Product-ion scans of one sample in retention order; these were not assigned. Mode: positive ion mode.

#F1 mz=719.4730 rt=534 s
mz,intensity
85.0667,5
87.0393,6
87.0460,34
87.0643,5
89.0547,17
89.0617,100
101.0620,16
102.0698,7
103.0776,5
129.0941,7
133.0765,7
133.0891,52
147.1051,7
177.1167,15

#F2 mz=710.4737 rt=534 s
mz,intensity
85.0661,7
87.0454,40
87.0637,5
89.0611,100
101.0614,16
102.0691,8
109.0772,5
117.0929,6
129.0932,10
133.0882,59
147.1041,6
173.1206,5
177.1155,18
191.1315,5

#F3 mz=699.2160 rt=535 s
mz,intensity
85.0666,6
87.0391,6
87.0459,38
87.0640,5
89.0546,15
89.0615,100
101.0618,14
102.0697,8
103.0775,5
117.0935,5
129.0939,8
133.0889,54
147.1051,6
177.1164,19

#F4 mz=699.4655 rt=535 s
mz,intensity
85.0661,6
87.0454,39
89.0610,100
90.0644,5
101.0613,13
102.0691,9
103.0770,4
117.0929,6
129.0931,8
131.0724,4
133.0881,53
134.0914,5
147.1041,6
177.1154,16

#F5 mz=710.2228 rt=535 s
mz,intensity
85.0661,6
87.0454,40
89.0611,100
101.0613,15
102.0691,9
103.0770,5
109.0770,4
117.0930,6
124.0826,5
129.0931,9
133.0882,58
147.1040,8
177.1154,19
191.1313,6

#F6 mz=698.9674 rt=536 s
mz,intensity
85.0660,6
87.0453,36
89.0610,100
101.0613,14
102.0690,8
103.0769,5
117.0929,5
124.0825,4
129.0931,7
131.0723,4
133.0881,58
147.1040,7
177.1154,16
191.1315,5

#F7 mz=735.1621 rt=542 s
mz,intensity
85.0661,7
87.0453,35
87.0635,6
89.0610,100
101.0613,16
102.0691,5
103.0769,6
117.0928,5
129.0930,10
133.0881,57
147.1040,8
173.1203,4
177.1153,17
191.1312,7

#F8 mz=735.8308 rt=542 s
mz,intensity
85.0661,6
87.0454,35
87.0635,5
89.0610,100
101.0613,14
102.0691,6
103.0769,6
109.0770,5
129.0930,8
133.0881,55
134.0916,5
147.1040,8
177.1154,14
191.1311,6

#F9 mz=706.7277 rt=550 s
mz,intensity
85.0661,7
87.0453,35
87.0635,5
89.0610,100
90.0644,6
101.0613,15
102.0690,8
103.0769,6
129.0930,8
133.0881,54
134.0915,6
147.1040,8
177.1153,16
191.1310,5

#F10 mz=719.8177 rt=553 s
mz,intensity
85.0661,8
87.0454,36
89.0611,100
101.0614,21
102.0692,7
103.0770,9
109.0771,5
117.0930,5
129.0931,8
133.0882,54
147.1041,11
173.1203,4
177.1154,15
191.1313,6

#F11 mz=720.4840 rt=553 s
mz,intensity
85.0660,5
87.0453,36
87.0635,5
89.0610,100
90.0644,4
101.0612,17
103.0769,7
117.0927,5
129.0930,9
133.0881,56
134.0913,4
147.1039,9
177.1153,16
191.1312,7

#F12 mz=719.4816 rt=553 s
mz,intensity
85.0660,6
87.0454,35
89.0610,100
101.0613,18
102.0691,4
103.0770,7
109.0768,3
117.0928,3
129.0931,8
131.0724,4
133.0881,50
147.1040,9
177.1154,13
191.1312,6

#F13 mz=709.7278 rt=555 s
mz,intensity
87.0393,6
87.0460,34
87.0641,6
89.0547,16
89.0616,100
101.0620,17
102.0698,6
103.0777,6
129.0941,9
133.0765,7
133.0891,58
147.1051,9
177.1166,18
191.1326,7

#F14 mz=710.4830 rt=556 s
mz,intensity
85.0660,5
87.0454,38
87.0635,5
89.0610,100
101.0613,20
102.0691,6
103.0769,9
129.0931,13
131.0725,5
133.0881,61
147.1039,10
177.1154,18
191.1313,7
235.1586,4

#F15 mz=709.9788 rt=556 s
mz,intensity
85.0661,8
87.0454,36
87.0635,6
89.0610,100
101.0613,19
102.0691,7
103.0770,7
109.0770,5
129.0931,9
133.0881,56
147.1040,10
173.1206,4
177.1154,18
191.1313,5

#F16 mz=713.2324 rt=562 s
mz,intensity
85.0660,6
87.0453,35
87.0635,7
89.0610,100
101.0612,17
102.0690,6
103.0769,7
109.0771,4
129.0931,9
131.0724,4
133.0881,54
147.1040,9
177.1153,17
191.1312,7

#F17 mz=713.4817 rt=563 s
mz,intensity
85.0661,6
87.0453,34
87.0635,6
89.0610,100
90.0645,5
101.0612,18
102.0691,6
103.0769,7
117.0928,4
129.0930,10
133.0881,53
147.1040,9
177.1152,16
191.1312,6

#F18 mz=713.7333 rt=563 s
mz,intensity
85.0660,6
87.0453,35
87.0636,7
89.0610,100
90.0644,5
101.0612,18
102.0691,6
103.0769,7
129.0931,8
133.0881,52
134.0915,5
147.1039,9
177.1153,12
191.1312,5

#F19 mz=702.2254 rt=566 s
mz,intensity
85.0661,7
87.0454,37
87.0636,7
89.0610,100
90.0644,5
101.0613,19
102.0691,7
103.0770,8
117.0930,6
129.0931,10
133.0882,55
147.1040,10
177.1154,17
191.1309,6

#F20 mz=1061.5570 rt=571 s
mz,intensity
412.2111,7
556.2529,15
557.2553,14
626.2926,9
627.2961,13
687.3161,6
770.4397,8
802.4308,14
840.4818,13
872.4713,32
898.5283,9
932.4933,12
942.5133,56
1002.5322,100

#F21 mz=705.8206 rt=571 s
mz,intensity
85.0660,6
87.0453,33
87.0635,6
89.0610,100
90.0643,6
101.0612,22
102.0691,6
103.0769,9
109.0769,5
129.0931,10
133.0881,54
147.1040,12
177.1153,16
191.1313,8

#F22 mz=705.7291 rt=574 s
mz,intensity
85.0666,8
87.0391,5
87.0458,33
87.0640,7
89.0546,16
89.0615,100
101.0618,25
103.0775,12
129.0939,11
133.0763,6
133.0889,51
147.1049,15
177.1164,14
191.1324,9

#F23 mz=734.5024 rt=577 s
mz,intensity
87.0458,34
89.0546,16
89.0615,100
101.0618,20
103.0774,10
115.0779,12
117.0936,37
118.0970,9
129.0939,9
133.0889,56
147.1049,9
175.1372,11
177.1161,14
233.1807,9

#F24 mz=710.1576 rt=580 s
mz,intensity
85.0660,9
87.0453,37
87.0635,6
89.0610,100
90.0645,5
101.0612,26
103.0769,12
109.0769,4
129.0930,12
133.0881,53
147.1040,16
173.1201,5
177.1153,11
191.1311,11

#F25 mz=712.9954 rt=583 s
mz,intensity
87.0453,30
89.0610,100
90.0644,5
101.0612,11
102.0690,12
117.0928,5
124.0826,8
133.0881,66
155.1016,7
177.1153,28
199.1289,5
221.1426,12
333.3411,11
334.3445,9

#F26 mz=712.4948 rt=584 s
mz,intensity
87.0453,24
89.0610,79
91.0556,12
102.0690,10
124.0827,7
133.0880,54
155.1015,9
177.1152,26
221.1424,13
241.2765,8
332.3377,39
333.3408,100
334.3444,79
335.3476,24

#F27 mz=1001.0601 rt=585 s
mz,intensity
133.0863,15
146.1176,21
147.9591,7
173.1288,20
201.1237,13
227.1033,13
294.1844,13
332.3335,24
455.1152,8
922.4700,8
928.5082,9
992.0613,22
992.5474,14
1001.0632,100

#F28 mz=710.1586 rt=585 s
mz,intensity
85.0659,7
87.0453,30
87.0635,8
89.0610,78
91.0557,9
101.0612,21
103.0769,10
129.0932,7
133.0881,44
147.1040,12
177.1154,12
240.2731,8
332.3377,100
333.3410,22

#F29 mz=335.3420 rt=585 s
mz,intensity
59.0684,25
91.0542,69
92.0576,100
93.0610,37
94.0643,4
241.2730,12
242.2762,27
243.2795,18
335.3429,62

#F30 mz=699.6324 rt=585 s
mz,intensity
87.0454,34
89.0611,92
91.0557,6
101.0613,19
103.0770,8
129.0932,10
133.0882,53
147.1042,13
177.1154,14
191.1315,9
240.2731,7
332.3380,100
333.3414,22
334.3446,10

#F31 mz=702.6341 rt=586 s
mz,intensity
85.0661,5
87.0453,29
89.0610,100
101.0612,15
103.0770,7
117.0929,6
129.0929,6
132.1041,5
133.0881,57
147.1040,7
176.1316,5
177.1153,16
191.1313,4
503.3164,8

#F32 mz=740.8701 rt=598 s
mz,intensity
85.1024,25
87.0453,43
89.0610,100
102.0691,14
114.0932,18
117.0929,23
132.1041,38
133.0881,58
176.1313,55
177.1153,36
194.1423,20
220.1585,46
264.1856,34
308.2131,21

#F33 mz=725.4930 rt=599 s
mz,intensity
87.0454,35
89.0611,100
102.0691,22
117.0928,15
124.0826,13
132.1041,11
133.0881,69
155.1017,11
176.1314,22
177.1154,46
199.1290,17
220.1588,14
221.1425,20
264.1860,9

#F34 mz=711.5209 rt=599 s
mz,intensity
85.1024,28
87.0453,42
89.0610,100
102.0690,20
114.0931,16
117.0929,22
124.0824,14
132.1040,34
133.0880,66
176.1313,54
177.1153,39
220.1587,49
264.1858,38
308.2127,21

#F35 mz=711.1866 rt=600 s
mz,intensity
85.1024,22
87.0453,40
89.0610,100
102.0691,19
114.0929,13
117.0928,21
132.1040,30
133.0880,67
155.1013,13
176.1312,54
177.1152,38
220.1584,44
264.1854,29
308.2128,18

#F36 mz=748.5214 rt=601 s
mz,intensity
83.0503,5
85.0660,4
87.0453,26
89.0610,100
101.0612,15
103.0769,9
117.0928,8
129.0929,4
133.0881,61
147.1039,9
173.1569,4
177.1153,14
191.1310,6
308.2642,4

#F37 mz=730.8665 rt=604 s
mz,intensity
85.1030,37
87.0459,34
88.0775,18
89.0616,69
114.0938,23
117.0937,22
132.1049,53
133.0887,27
176.1325,100
177.1163,20
194.1434,28
220.1600,78
264.1873,52
308.2153,28

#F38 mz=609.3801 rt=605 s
mz,intensity
87.0446,17
89.0603,71
101.0604,4
103.0761,5
105.0706,100
117.0919,6
121.0658,9
133.0870,37
147.0818,10
147.1028,5
173.1554,5
176.1300,4
177.1139,14
225.1300,9

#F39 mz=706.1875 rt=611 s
mz,intensity
85.1024,20
87.0454,48
89.0610,100
102.0690,11
103.0405,20
114.0932,12
117.0929,19
132.1041,22
133.0881,62
176.1313,63
177.1152,24
220.1586,44
264.1860,28
308.2132,15

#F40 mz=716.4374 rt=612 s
mz,intensity
87.0459,17
89.0547,15
89.0616,94
105.0633,14
105.0722,100
121.0674,26
131.0885,10
133.0889,61
147.0839,43
149.0996,13
177.1164,14
225.1332,42
269.1609,10
373.2265,12

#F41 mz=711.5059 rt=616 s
mz,intensity
87.0453,23
89.0610,100
101.0612,14
103.0769,13
115.1135,10
117.0928,9
129.0930,5
131.1089,5
133.0881,53
147.1039,14
173.1566,9
176.1313,4
177.1152,13
191.1311,9

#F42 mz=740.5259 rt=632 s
mz,intensity
87.0453,28
89.0610,100
101.0612,9
102.0691,7
103.0769,9
117.0929,11
124.0825,5
133.0881,64
147.1040,8
155.1016,7
173.1566,9
177.1153,27
221.1425,13
551.5143,13

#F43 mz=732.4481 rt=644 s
mz,intensity
87.0453,14
89.0610,100
105.0715,20
117.0929,4
131.0725,4
133.0881,68
177.1153,16
221.1425,4
225.1317,3
507.3053,6
547.3438,22

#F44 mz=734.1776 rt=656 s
mz,intensity
87.0453,27
89.0610,100
90.0644,6
102.0691,17
103.0769,6
117.0928,14
124.0827,9
131.0724,6
133.0881,70
146.0960,5
155.1016,10
177.1153,35
199.1289,13
221.1425,20

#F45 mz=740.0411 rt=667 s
mz,intensity
87.0459,25
89.0546,15
89.0616,100
101.0618,14
103.0775,22
115.1143,11
117.0936,12
133.0763,7
133.0890,56
147.1051,18
173.1578,19
177.1164,18
191.1329,7
205.1487,8

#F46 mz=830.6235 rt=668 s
mz,intensity
89.0603,42
97.0654,31
99.0811,48
101.0968,10
115.0762,75
117.0919,100
133.0870,34
144.0784,9
157.1238,13
175.1346,50
177.1139,11
188.1046,13
233.1774,35
830.6282,14

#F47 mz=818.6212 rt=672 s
mz,intensity
89.0602,100
101.0604,9
117.0919,14
119.0713,7
131.0712,7
133.0869,89
175.0981,6
177.1137,23
221.1404,9
245.2139,5
283.1785,4
689.4798,4
801.6054,6
818.6193,27

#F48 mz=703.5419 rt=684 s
mz,intensity
87.0454,12
89.0610,100
90.0644,11
117.0929,4
131.0724,3
133.0881,76
134.0915,13
177.1153,9
191.1312,3
503.3166,8
504.3199,15
703.5507,3

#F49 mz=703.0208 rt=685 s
mz,intensity
87.0453,12
89.0610,100
90.0645,4
117.0929,6
133.0881,89
134.0915,7
177.1154,10
191.1313,6
503.3166,12
504.3207,4

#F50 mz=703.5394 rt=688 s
mz,intensity
87.0454,11
89.0611,100
90.0644,13
117.0930,4
133.0882,68
134.0915,13
177.1154,11
221.1425,3
503.3164,8
504.3198,16

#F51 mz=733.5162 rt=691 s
mz,intensity
87.0454,21
89.0610,100
90.0644,9
102.0691,7
117.0929,11
124.0827,6
133.0881,67
134.0916,9
155.1018,8
177.1154,26
199.1289,7
221.1425,14
547.3438,5
548.3471,9

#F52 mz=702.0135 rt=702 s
mz,intensity
87.0453,11
89.0610,100
103.0769,5
117.0928,5
131.0724,17
133.0881,65
177.1153,14
221.1427,3
503.3161,30

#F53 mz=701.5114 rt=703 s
mz,intensity
87.0454,15
89.0610,34
99.0820,6
101.0608,5
103.0402,5
103.0770,31
105.0024,7
115.0771,16
117.0929,30
131.0725,100
133.0882,18
175.1359,13
233.1796,15
329.1758,6

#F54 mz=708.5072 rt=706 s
mz,intensity
87.0454,22
89.0610,100
117.0928,12
133.0881,69
177.1154,27
199.1289,10
221.1425,11
327.2080,37
439.2127,20
495.2758,59
551.3397,36
607.4042,28
663.4675,22
708.5084,50

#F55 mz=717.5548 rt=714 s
mz,intensity
87.0454,15
89.0611,100
90.0644,12
101.0613,9
103.0770,18
115.0772,5
117.0929,11
133.0882,61
134.0917,11
161.1202,6
177.1154,12
233.1796,4
503.3170,12
504.3199,18

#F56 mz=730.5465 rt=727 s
mz,intensity
89.0610,5
97.1026,28
99.1183,3
115.1136,50
125.0981,100
127.1138,10
143.1090,49
229.2206,3
267.2008,5
269.2166,6
409.3032,5
411.3194,12

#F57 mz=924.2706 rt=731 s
mz,intensity
149.0448,13
167.0553,4
223.0639,14
225.0430,11
268.9786,12
281.0519,15
285.0101,37
299.0623,40
341.0185,16
355.0699,100
359.0285,46
371.1014,24
429.0892,29
445.1204,8

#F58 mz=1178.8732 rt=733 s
mz,intensity
115.0761,84
117.0918,100
121.1021,5
123.1174,7
139.1126,5
157.1236,26
159.1391,8
173.1188,6
175.1345,53
233.1771,49
291.2207,11
349.2621,5
509.9726,4
1178.8831,45

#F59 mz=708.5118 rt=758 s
mz,intensity
87.0453,11
89.0610,86
117.0928,22
133.0881,48
177.1153,13
327.2074,16
383.1486,9
439.2121,37
495.2758,100
551.3397,56
551.5142,12
607.4037,45
663.4667,36
708.5085,64

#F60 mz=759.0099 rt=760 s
mz,intensity
89.0596,2
95.0856,3
133.0862,3
176.9927,2
195.0030,58
196.0065,6
197.0072,4
212.7739,2
260.0101,2
285.1820,2
374.7275,2
564.5062,6
565.5139,2
759.0080,100

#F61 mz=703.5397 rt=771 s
mz,intensity
87.0453,11
89.0610,100
90.0644,11
133.0881,59
134.0915,11
177.1153,12
178.1187,3
221.1425,4
503.3166,10
504.3199,16

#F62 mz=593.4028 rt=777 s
mz,intensity
89.0596,6
133.0858,3
165.0886,33
166.0920,12
167.1043,58
168.1076,19
309.2037,56
309.3262,3
310.2072,55
310.3118,9
311.3140,12
328.3405,4
451.3024,34
452.3056,100

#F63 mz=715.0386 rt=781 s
mz,intensity
87.0454,15
89.0612,12
97.0664,20
99.0820,57
101.0977,17
115.0772,91
117.0929,51
157.1250,100
158.1285,12
175.1361,27
195.0064,35
215.1686,12
233.1796,30
291.2225,8

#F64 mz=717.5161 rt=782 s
mz,intensity
87.0454,13
89.0611,100
90.0645,13
99.0821,8
115.0772,11
117.0929,4
133.0882,58
134.0917,13
157.1250,13
177.1156,12
371.2464,4
429.2920,4
503.3170,12
504.3206,18

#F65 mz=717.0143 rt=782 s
mz,intensity
87.0453,11
89.0610,100
99.0819,7
115.0771,7
117.0927,3
133.0880,60
157.1249,12
177.1154,13
221.1425,3
371.2448,4
429.2915,4
503.3162,22
504.3199,3

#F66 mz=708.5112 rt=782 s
mz,intensity
87.0460,7
89.0616,42
117.0937,8
133.0889,26
177.1167,7
327.2104,13
383.1518,8
439.2151,39
495.2790,100
551.3431,62
551.5189,15
607.4077,42
663.4713,37
708.5134,55

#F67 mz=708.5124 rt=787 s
mz,intensity
383.1495,9
439.2130,37
495.1497,3
495.1892,4
495.2762,100
551.3402,57
607.4044,46
663.4677,35
708.5123,3

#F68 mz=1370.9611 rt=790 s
mz,intensity
327.0776,4
383.1412,9
439.2032,29
440.2066,14
495.2653,100
496.2684,58
551.3278,69
552.3312,47
607.3905,66
608.3938,52
663.4525,92
664.4560,86
708.5109,14
709.5142,14

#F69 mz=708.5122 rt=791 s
mz,intensity
383.1516,9
439.2153,38
495.1528,3
495.1897,6
495.2791,100
551.2397,3
551.3433,62
607.4080,52
663.4713,43
708.5184,3

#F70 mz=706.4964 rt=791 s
mz,intensity
89.0610,4
99.0819,4
115.0772,6
117.0929,4
157.1250,9
383.1488,10
439.2126,37
495.1896,4
495.2757,100
551.3398,57
607.4039,45
663.4672,31

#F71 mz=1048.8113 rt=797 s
mz,intensity
101.0604,10
117.0918,29
131.0713,17
133.0869,100
149.0821,9
151.1495,9
175.0983,11
177.1138,35
215.1301,9
221.1409,14
245.2140,9
283.1786,8
1031.7913,11
1048.8170,40

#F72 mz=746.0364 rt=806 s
mz,intensity
87.0453,14
89.0610,100
99.0819,7
115.0771,10
117.0928,4
131.0725,4
133.0881,65
157.1249,14
177.1153,15
195.0062,28
221.1424,4
371.2463,4
429.2914,4
547.3434,24

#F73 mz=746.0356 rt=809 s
mz,intensity
87.0454,15
89.0611,100
97.0662,6
99.0820,12
115.0772,21
117.0930,6
133.0882,63
157.1250,32
177.1155,15
195.0065,28
371.2462,8
429.2917,11
487.3347,5
547.3439,24

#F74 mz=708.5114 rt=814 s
mz,intensity
89.0610,21
117.0928,3
133.0881,14
327.2070,8
383.1490,10
439.2125,38
495.2757,100
551.3396,62
551.5147,14
607.4034,47
663.4668,40
708.5085,51

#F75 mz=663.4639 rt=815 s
mz,intensity
89.0594,3
327.0785,3
383.1417,11
439.2037,23
495.2658,52
551.3286,26
607.3909,15
663.4647,100

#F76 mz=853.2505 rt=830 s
mz,intensity
149.0451,26
285.0115,52
286.0112,29
287.0091,29
299.0638,52
300.0643,35
355.0709,92
356.0719,100
357.0690,96
358.0696,46
359.0298,37
360.0295,35
361.0276,45
372.1053,27

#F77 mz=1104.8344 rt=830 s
mz,intensity
117.0917,10
131.0721,9
133.0771,7
133.0867,37
175.8067,7
177.1140,13
198.9755,8
255.0349,8
413.4766,8
615.2787,8
738.0951,9
807.1823,9
1104.8458,100

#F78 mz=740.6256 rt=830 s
mz,intensity
87.0452,20
89.0610,100
95.0870,14
101.0612,16
115.0770,13
117.0928,14
131.0724,17
133.0881,66
149.0832,14
177.1146,10
239.1534,40
351.2806,21
551.5150,32
611.4864,10

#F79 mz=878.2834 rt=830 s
mz,intensity
91.9919,5
111.0812,6
133.0860,100
177.1128,17
221.1388,11
353.7922,10
564.2285,11
565.6436,10
679.4142,38

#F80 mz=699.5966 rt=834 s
mz,intensity
83.0867,7
85.1025,8
89.0064,5
89.0607,5
97.1026,12
105.0020,100
111.1183,4
133.0874,5
357.2899,4
429.3120,11
699.5920,9

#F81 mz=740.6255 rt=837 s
mz,intensity
87.0454,17
89.0610,100
90.0644,11
95.0870,13
101.0613,14
133.0881,72
134.0915,11
151.1507,12
177.1154,10
221.1426,11
239.1534,21
351.2809,7
612.4892,13
724.6150,8

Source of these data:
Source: Burkholderia
Instrument: Orbitrap ID-X
Method: Orbitrap ID-X LC-MS/MS
Extract: XAD resin
Dataset: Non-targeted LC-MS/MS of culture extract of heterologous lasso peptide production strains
